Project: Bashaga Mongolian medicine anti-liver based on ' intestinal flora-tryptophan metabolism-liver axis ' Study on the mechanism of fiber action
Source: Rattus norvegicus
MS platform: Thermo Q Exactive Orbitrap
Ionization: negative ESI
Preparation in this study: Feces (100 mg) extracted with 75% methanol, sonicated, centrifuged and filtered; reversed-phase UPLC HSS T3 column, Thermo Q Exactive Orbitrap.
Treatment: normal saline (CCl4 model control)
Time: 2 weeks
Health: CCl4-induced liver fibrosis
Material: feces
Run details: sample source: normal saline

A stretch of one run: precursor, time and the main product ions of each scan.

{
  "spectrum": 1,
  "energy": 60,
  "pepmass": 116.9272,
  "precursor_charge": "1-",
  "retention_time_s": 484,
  "mass_to_charge": [99.924, 116.927, 100.925],
  "rel": [10000, 1298, 1109]
}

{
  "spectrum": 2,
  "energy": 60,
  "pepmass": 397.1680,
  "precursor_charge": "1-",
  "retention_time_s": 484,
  "mass_to_charge": [99.924, 116.927, 115.919, 327.262, 130.172, 352.411, 212.018, 95.000, 358.861, 267.794, 62.041, 63.887],
  "rel": [10000, 8540, 2949, 635, 575, 563, 554, 547, 531, 516, 446, 437]
}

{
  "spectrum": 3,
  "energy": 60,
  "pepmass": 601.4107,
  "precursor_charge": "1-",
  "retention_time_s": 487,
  "mass_to_charge": [185.777, 85.006, 252.846, 82.105, 84.009],
  "rel": [10000, 9941, 9688, 9614, 8286]
}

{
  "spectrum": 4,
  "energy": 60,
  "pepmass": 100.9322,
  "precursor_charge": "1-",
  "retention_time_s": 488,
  "mass_to_charge": [99.924, 100.925, 100.932, 100.959],
  "rel": [10000, 876, 766, 699]
}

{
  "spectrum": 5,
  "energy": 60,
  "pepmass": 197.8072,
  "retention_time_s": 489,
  "mass_to_charge": [162.838, 160.841, 61.987],
  "rel": [10000, 3752, 1790]
}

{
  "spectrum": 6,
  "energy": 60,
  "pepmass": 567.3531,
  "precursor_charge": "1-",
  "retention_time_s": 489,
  "mass_to_charge": [92.340, 123.891, 521.093, 180.733, 108.948, 50.563, 118.407, 238.530, 53.713],
  "rel": [10000, 7349, 6987, 6680, 6494, 5791, 5469, 5435, 4624]
}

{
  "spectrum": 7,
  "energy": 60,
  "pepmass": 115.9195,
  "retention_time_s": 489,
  "mass_to_charge": [99.924, 115.919, 100.925],
  "rel": [10000, 1053, 380]
}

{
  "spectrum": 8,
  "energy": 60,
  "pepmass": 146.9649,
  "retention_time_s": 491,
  "mass_to_charge": [61.987, 87.924, 58.957],
  "rel": [10000, 1075, 554]
}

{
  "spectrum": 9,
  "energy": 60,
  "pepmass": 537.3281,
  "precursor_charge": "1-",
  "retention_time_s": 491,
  "mass_to_charge": [78.958, 79.956, 95.951, 96.959, 197.207, 135.819, 376.389, 442.370, 478.175, 358.862, 74.967],
  "rel": [10000, 9556, 5918, 3630, 3015, 2588, 2568, 2495, 2462, 2306, 2198]
}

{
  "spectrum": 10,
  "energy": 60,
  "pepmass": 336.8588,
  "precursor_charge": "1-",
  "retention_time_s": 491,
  "mass_to_charge": [92.344, 295.577, 284.829, 104.601, 105.986, 115.674, 51.088, 63.220, 51.125],
  "rel": [10000, 3684, 3521, 3489, 3420, 3352, 3054, 2898, 2666]
}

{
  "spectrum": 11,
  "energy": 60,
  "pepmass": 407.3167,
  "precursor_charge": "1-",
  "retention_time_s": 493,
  "mass_to_charge": [92.341, 381.685, 76.385, 70.865, 74.163, 55.790, 51.860],
  "rel": [10000, 6406, 6240, 6050, 5796, 5352, 5015]
}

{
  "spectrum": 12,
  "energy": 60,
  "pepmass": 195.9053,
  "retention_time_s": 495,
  "mass_to_charge": [160.841, 103.919, 61.987],
  "rel": [10000, 4695, 970]
}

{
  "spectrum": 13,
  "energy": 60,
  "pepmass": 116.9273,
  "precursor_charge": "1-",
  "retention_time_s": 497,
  "mass_to_charge": [99.924, 116.927, 100.925],
  "rel": [10000, 1379, 1210]
}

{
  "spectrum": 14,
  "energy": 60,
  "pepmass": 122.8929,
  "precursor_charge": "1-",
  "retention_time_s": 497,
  "mass_to_charge": [92.342, 56.274, 76.891, 98.693, 50.579, 72.569],
  "rel": [10000, 7056, 7012, 6997, 6348, 6304]
}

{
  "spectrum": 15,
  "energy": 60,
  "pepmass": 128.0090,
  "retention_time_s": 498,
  "mass_to_charge": [98.059, 71.825, 73.656],
  "rel": [10000, 9688, 8638]
}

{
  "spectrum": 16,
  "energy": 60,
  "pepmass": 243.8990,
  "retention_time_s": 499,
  "mass_to_charge": [61.987],
  "rel": [10000]
}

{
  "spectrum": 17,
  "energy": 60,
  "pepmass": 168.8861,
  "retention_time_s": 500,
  "mass_to_charge": [61.987, 122.893, 94.607, 58.710, 122.885, 86.834, 55.730],
  "rel": [10000, 9585, 1704, 1509, 1411, 1356, 1191]
}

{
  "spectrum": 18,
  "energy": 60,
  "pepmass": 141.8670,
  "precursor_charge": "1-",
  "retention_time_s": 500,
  "mass_to_charge": [105.337, 97.401, 96.212, 99.924, 57.481, 53.186, 51.869],
  "rel": [10000, 9429, 9062, 8887, 8091, 8076, 7168]
}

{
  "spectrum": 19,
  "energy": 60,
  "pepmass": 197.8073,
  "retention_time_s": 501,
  "mass_to_charge": [162.838, 61.987, 160.842, 182.220],
  "rel": [10000, 3862, 3611, 377]
}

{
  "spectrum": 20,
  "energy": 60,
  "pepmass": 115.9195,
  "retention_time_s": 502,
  "mass_to_charge": [99.924, 115.920, 100.925],
  "rel": [10000, 1076, 316]
}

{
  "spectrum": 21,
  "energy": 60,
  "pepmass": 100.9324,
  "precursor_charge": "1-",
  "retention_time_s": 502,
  "mass_to_charge": [99.924, 100.925, 100.932, 100.959],
  "rel": [10000, 917, 698, 330]
}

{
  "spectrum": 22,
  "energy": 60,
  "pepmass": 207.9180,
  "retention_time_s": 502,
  "mass_to_charge": [61.987, 127.869, 99.924, 121.137, 126.168, 162.837, 134.894, 87.924, 71.093],
  "rel": [10000, 1315, 1277, 1039, 1017, 977, 945, 940, 887]
}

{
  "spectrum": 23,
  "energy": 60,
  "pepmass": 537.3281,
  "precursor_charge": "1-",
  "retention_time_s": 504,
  "mass_to_charge": [441.425, 379.783, 410.094, 77.932, 74.943],
  "rel": [10000, 9722, 9512, 8027, 7554]
}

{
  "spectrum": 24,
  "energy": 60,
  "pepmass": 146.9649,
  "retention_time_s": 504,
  "mass_to_charge": [61.987, 87.924, 58.957],
  "rel": [10000, 628, 318]
}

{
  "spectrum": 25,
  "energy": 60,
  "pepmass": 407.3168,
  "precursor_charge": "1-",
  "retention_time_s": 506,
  "mass_to_charge": [155.016, 313.012, 247.026, 277.716, 152.023],
  "rel": [10000, 9526, 9326, 8535, 8130]
}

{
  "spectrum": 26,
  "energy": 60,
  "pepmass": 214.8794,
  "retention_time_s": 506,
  "mass_to_charge": [122.893, 144.008, 61.987, 125.872, 126.880, 99.925, 134.077, 91.086],
  "rel": [10000, 9092, 7686, 1187, 1041, 834, 813, 766]
}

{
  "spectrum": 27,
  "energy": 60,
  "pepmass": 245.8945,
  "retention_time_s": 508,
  "mass_to_charge": [61.987],
  "rel": [10000]
}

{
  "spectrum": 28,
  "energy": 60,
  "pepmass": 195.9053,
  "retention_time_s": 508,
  "mass_to_charge": [160.841, 103.919, 61.987],
  "rel": [10000, 2883, 410]
}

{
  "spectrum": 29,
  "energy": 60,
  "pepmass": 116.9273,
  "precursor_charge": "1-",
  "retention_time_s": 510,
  "mass_to_charge": [99.924, 116.927, 100.924],
  "rel": [10000, 1295, 1254]
}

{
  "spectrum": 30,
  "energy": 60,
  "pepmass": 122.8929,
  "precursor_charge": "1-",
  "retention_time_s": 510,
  "mass_to_charge": [93.160, 92.478, 77.579, 99.216, 60.717, 76.000, 103.050, 51.745, 56.169, 60.278, 59.282],
  "rel": [10000, 9277, 9243, 8779, 8770, 8691, 8569, 8442, 7866, 7832, 7729]
}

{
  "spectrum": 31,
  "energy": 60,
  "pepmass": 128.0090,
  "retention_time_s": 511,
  "mass_to_charge": [92.343, 125.642, 76.045, 87.009, 74.608, 53.097],
  "rel": [10000, 6060, 5903, 5781, 4951, 4910]
}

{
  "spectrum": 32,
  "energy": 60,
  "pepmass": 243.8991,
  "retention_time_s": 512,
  "mass_to_charge": [61.987],
  "rel": [10000]
}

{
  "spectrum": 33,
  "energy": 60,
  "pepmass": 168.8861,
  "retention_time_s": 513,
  "mass_to_charge": [61.987, 122.893, 132.522, 67.379, 56.127],
  "rel": [10000, 6113, 5220, 3889, 3103]
}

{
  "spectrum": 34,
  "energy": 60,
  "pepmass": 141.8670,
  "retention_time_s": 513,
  "mass_to_charge": [52.568, 84.365, 126.107, 77.306],
  "rel": [10000, 8618, 8525, 7998]
}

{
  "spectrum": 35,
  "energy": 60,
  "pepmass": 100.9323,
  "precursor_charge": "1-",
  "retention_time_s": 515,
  "mass_to_charge": [100.932, 80.080],
  "rel": [10000, 923]
}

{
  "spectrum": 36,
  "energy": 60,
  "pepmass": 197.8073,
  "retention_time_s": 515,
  "mass_to_charge": [162.838, 160.841, 61.987, 92.344, 150.396, 130.259, 92.339, 51.757],
  "rel": [10000, 4666, 4119, 2406, 551, 499, 484, 449]
}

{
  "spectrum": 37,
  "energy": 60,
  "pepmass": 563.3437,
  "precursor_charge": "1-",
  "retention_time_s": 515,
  "mass_to_charge": [212.975, 142.359, 96.080, 57.433, 59.899],
  "rel": [10000, 8643, 8574, 7915, 7534]
}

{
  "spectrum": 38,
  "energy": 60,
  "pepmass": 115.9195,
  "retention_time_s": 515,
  "mass_to_charge": [99.924, 115.919, 100.925],
  "rel": [10000, 1184, 426]
}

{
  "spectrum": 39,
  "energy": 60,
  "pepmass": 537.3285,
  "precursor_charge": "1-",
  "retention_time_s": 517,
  "mass_to_charge": [267.327, 362.432, 521.118, 112.872, 197.962, 297.780, 322.666, 181.841, 233.067, 449.866, 526.794, 249.864, 52.988],
  "rel": [10000, 8633, 8530, 8291, 8188, 8013, 7798, 7695, 7622, 7559, 7222, 7207, 5776]
}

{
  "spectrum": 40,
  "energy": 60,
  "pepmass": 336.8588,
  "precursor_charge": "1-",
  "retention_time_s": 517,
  "mass_to_charge": [179.222, 206.664, 61.116, 92.494, 81.535],
  "rel": [10000, 9619, 9062, 8882, 8550]
}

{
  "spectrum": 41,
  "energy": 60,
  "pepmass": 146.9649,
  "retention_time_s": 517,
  "mass_to_charge": [61.987, 87.924],
  "rel": [10000, 558]
}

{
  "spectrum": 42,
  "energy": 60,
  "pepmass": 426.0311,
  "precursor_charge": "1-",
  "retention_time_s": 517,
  "mass_to_charge": [92.343, 264.620, 403.413, 146.715, 184.735, 110.160, 63.657, 56.792, 54.565],
  "rel": [10000, 2961, 2778, 2559, 2466, 2375, 2106, 2101, 1927]
}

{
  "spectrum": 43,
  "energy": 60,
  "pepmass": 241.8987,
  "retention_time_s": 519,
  "mass_to_charge": [103.919, 61.987, 234.106, 234.083, 141.902, 50.955],
  "rel": [10000, 1344, 623, 547, 542, 463]
}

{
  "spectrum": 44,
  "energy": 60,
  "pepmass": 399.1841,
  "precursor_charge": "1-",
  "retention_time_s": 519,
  "mass_to_charge": [99.924, 116.927, 115.919, 165.941, 94.872, 147.111, 62.962],
  "rel": [10000, 8711, 959, 747, 720, 702, 669]
}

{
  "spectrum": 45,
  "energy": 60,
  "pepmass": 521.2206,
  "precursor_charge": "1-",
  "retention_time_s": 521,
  "mass_to_charge": [457.491, 79.033, 402.018, 456.815],
  "rel": [10000, 9697, 9575, 9482]
}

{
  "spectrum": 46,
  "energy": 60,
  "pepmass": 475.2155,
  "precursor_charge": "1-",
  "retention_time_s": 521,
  "mass_to_charge": [116.927, 99.924, 115.919, 273.269, 81.017, 124.157, 135.036, 128.067],
  "rel": [10000, 9897, 1359, 941, 818, 797, 759, 757]
}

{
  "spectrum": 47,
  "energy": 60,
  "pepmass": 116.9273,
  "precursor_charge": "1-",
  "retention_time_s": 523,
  "mass_to_charge": [99.924, 116.927, 100.925],
  "rel": [10000, 1199, 1158]
}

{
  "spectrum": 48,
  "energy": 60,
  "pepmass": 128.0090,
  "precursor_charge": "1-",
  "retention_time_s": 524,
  "mass_to_charge": [51.952, 73.995, 72.771, 64.743, 53.445, 67.610],
  "rel": [10000, 9893, 9570, 8853, 8809, 8481]
}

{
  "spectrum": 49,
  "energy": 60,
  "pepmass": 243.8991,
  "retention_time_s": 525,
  "mass_to_charge": [61.987],
  "rel": [10000]
}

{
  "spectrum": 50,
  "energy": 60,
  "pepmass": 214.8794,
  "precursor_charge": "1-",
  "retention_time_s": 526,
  "mass_to_charge": [144.008, 61.987, 122.893, 99.924, 116.927, 171.021, 127.080, 91.040, 88.978, 55.932],
  "rel": [10000, 4043, 1956, 1787, 1009, 859, 825, 800, 709, 699]
}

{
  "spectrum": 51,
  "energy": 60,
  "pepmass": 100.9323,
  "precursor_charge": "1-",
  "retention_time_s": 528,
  "mass_to_charge": [100.932, 94.866],
  "rel": [10000, 779]
}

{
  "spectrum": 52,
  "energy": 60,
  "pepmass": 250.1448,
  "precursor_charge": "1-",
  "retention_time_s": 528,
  "mass_to_charge": [92.341, 61.987, 63.724],
  "rel": [10000, 3049, 1544]
}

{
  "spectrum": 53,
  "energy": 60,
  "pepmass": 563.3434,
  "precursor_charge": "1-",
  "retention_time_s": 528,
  "mass_to_charge": [92.341, 103.385, 222.664, 236.471, 119.851, 122.293, 131.125, 116.565, 72.429, 61.987, 52.352],
  "rel": [10000, 2034, 2010, 1980, 1967, 1936, 1910, 1868, 1741, 1505, 1420]
}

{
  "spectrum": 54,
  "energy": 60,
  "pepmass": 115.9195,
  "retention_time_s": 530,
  "mass_to_charge": [99.924, 115.919, 100.925],
  "rel": [10000, 1025, 374]
}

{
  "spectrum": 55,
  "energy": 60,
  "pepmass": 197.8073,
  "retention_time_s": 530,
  "mass_to_charge": [162.838, 61.987, 160.841, 175.136],
  "rel": [10000, 3113, 2708, 495]
}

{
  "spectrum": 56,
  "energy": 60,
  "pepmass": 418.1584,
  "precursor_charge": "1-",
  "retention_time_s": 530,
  "mass_to_charge": [99.924, 118.899, 61.987, 184.190],
  "rel": [10000, 4346, 1854, 511]
}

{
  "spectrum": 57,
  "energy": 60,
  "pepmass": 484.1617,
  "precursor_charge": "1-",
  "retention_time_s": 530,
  "mass_to_charge": [116.927, 99.924, 115.919, 61.987, 225.089, 100.924, 370.048, 84.869, 84.952],
  "rel": [10000, 8931, 3091, 2979, 759, 753, 742, 591, 530]
}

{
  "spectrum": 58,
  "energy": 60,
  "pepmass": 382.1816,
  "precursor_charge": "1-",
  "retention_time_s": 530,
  "mass_to_charge": [99.924, 92.343, 105.170, 331.982, 307.104, 56.231, 66.224, 55.349, 50.826],
  "rel": [10000, 3677, 958, 930, 908, 889, 851, 782, 716]
}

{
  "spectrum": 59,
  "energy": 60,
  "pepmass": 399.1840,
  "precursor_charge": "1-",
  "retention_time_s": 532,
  "mass_to_charge": [99.924, 116.927, 115.919, 100.932, 117.927, 100.924],
  "rel": [10000, 9692, 2347, 1079, 663, 637]
}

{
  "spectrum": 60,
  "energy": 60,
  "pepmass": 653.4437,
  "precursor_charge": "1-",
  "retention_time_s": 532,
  "mass_to_charge": [92.341, 332.164, 127.354, 160.299, 272.357, 97.176, 144.669, 432.301, 79.486, 59.100, 50.791],
  "rel": [10000, 5171, 4731, 4707, 4641, 4468, 4434, 4402, 3977, 3750, 3577]
}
